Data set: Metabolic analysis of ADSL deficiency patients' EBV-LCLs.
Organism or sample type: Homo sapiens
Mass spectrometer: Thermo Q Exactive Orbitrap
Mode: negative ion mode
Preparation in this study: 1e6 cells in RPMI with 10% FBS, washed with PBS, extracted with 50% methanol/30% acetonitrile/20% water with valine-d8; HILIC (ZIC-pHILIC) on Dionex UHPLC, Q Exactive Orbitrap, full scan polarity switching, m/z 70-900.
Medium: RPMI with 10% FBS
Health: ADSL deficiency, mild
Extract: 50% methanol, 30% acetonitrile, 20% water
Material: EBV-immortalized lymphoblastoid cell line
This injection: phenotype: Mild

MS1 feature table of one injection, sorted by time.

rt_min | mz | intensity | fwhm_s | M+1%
14.48 | 107.934 | 2.6e5 | 215 | -
14.48 | 125.900 | 1.2e5 | 32 | -
14.48 | 199.098 | 5.7e4 | 11 | -
14.50 | 80.917 | 3.3e5 | 12 | -
14.50 | 80.965 | 2.4e5 | 45 | -
14.50 | 481.978 | 6.4e4 | 52 | -
14.55 | 115.040 | 4.2e5 | 47 | -
14.55 | 101.024 | 3.8e5 | 59 | -
14.55 | 78.919 | 2.6e5 | 5 | -
14.57 | 219.186 | 7.8e4 | 18 | -
14.59 | 73.030 | 4.1e5 | 9 | -
14.59 | 123.946 | 1.0e5 | 8 | -
14.59 | 180.067 | 7.4e4 | 248 | -
14.63 | 94.977 | 5.4e4 | 92 | -
14.68 | 240.144 | 6.3e4 | 249 | -
14.70 | 76.970 | 2.1e5 | 8 | -
14.70 | 330.881 | 1.1e5 | 140 | -
14.76 | 80.917 | 3.4e5 | 36 | -
14.76 | 78.919 | 3.2e5 | 11 | -
14.76 | 94.993 | 2.8e5 | 22 | -
14.78 | 114.056 | 4.3e5 | 14 | -
14.78 | 209.009 | 5.3e4 | 11 | -
14.80 | 219.186 | 9.3e4 | 14 | -
14.82 | 144.975 | 6.6e5 | 9 | -
14.82 | 159.528 | 7.0e4 | 9 | -
14.82 | 216.051 | 5.4e4 | 10 | -
14.84 | 95.980 | 3.6e5 | 208 | -
14.84 | 302.052 | 3.1e5 | 10 | 13
14.84 | 342.045 | 6.6e4 | 11 | -
14.84 | 338.989 | 6.4e4 | 104 | -
14.91 | 76.970 | 2.1e5 | 10 | -
14.93 | 73.030 | 3.9e5 | 19 | -
14.95 | 143.916 | 3.9e5 | 73 | -
14.95 | 123.946 | 1.1e5 | 8 | -
14.95 | 219.186 | 8.3e4 | 17 | -
14.99 | 105.936 | 5.0e5 | 15 | -
14.99 | 114.056 | 4.5e5 | 34 | -
15.04 | 219.164 | 9.2e4 | 19 | -
15.04 | 125.900 | 8.8e4 | 17 | -
15.04 | 521.984 | 5.9e4 | 42 | -
15.06 | 76.970 | 2.0e5 | 9 | -
15.08 | 94.993 | 3.2e5 | 8 | -
15.12 | 134.895 | 5.8e5 | 5 | -
15.12 | 114.934 | 5.2e5 | 5 | -
15.12 | 105.936 | 4.8e5 | 9 | -
15.12 | 192.911 | 4.8e5 | 5 | -
15.12 | 196.903 | 3.8e5 | 5 | -
15.12 | 118.927 | 2.8e5 | 5 | -
15.12 | 99.926 | 2.4e5 | 6 | -
15.12 | 196.910 | 1.2e5 | 5 | -
15.12 | 118.918 | 8.3e4 | 14 | -
15.12 | 219.186 | 8.3e4 | 17 | -
15.12 | 219.209 | 6.0e4 | 6 | -
15.12 | 197.903 | 4.9e4 | 13 | -
15.16 | 73.030 | 4.0e5 | 15 | -
15.16 | 78.919 | 3.0e5 | 42 | -
15.16 | 76.970 | 1.8e5 | 6 | -
15.18 | 98.025 | 3.6e5 | 14 | -
15.18 | 280.874 | 8.0e4 | 161 | -
15.21 | 101.024 | 3.8e5 | 29 | -
15.21 | 142.051 | 2.1e5 | 17 | -
15.23 | 219.207 | 4.9e4 | 67 | -
15.27 | 80.917 | 3.0e5 | 13 | -
15.31 | 125.900 | 1.3e5 | 20 | -
15.33 | 144.975 | 6.1e5 | 5 | -
15.33 | 105.936 | 5.3e5 | 12 | -
15.33 | 164.035 | 1.6e5 | 282 | -
15.33 | 214.833 | 4.9e4 | 15 | -
15.38 | 146.966 | 3.6e5 | 77 | -
15.38 | 76.970 | 2.1e5 | 19 | -
15.40 | 78.959 | 2.3e5 | 17 | -
15.40 | 145.098 | 1.7e5 | 14 | -
15.40 | 158.082 | 7.9e4 | 242 | -
15.44 | 94.993 | 3.8e5 | 18 | -
15.44 | 80.965 | 2.5e5 | 117 | -
15.48 | 105.936 | 5.2e5 | 9 | -
15.48 | 80.917 | 3.4e5 | 32 | -
15.48 | 219.186 | 8.3e4 | 13 | -
15.48 | 94.984 | 5.5e4 | 28 | -
15.50 | 196.867 | 7.4e4 | 125 | -
15.52 | 78.919 | 3.0e5 | 11 | -
15.55 | 144.975 | 6.5e5 | 5 | -
15.55 | 125.900 | 9.9e4 | 11 | -
15.57 | 85.030 | 2.7e5 | 70 | -
15.59 | 73.030 | 4.0e5 | 24 | -
15.63 | 76.970 | 2.3e5 | 23 | -
15.63 | 78.959 | 2.1e5 | 20 | -
15.63 | 244.906 | 4.9e4 | 34 | -
15.65 | 144.975 | 6.4e5 | 6 | -
15.65 | 125.900 | 1.1e5 | 10 | -
15.67 | 115.040 | 3.9e5 | 67 | -
15.67 | 142.051 | 2.1e5 | 30 | -
15.69 | 114.056 | 3.6e5 | 16 | -
15.69 | 80.012 | 3.0e5 | 11 | -
15.71 | 94.993 | 4.0e5 | 14 | -
15.74 | 173.957 | 1.9e5 | 220 | 17
15.78 | 105.936 | 5.2e5 | 16 | -
15.78 | 73.030 | 4.0e5 | 24 | -
15.78 | 129.056 | 4.0e5 | 127 | -
15.78 | 195.086 | 2.5e5 | 14 | -
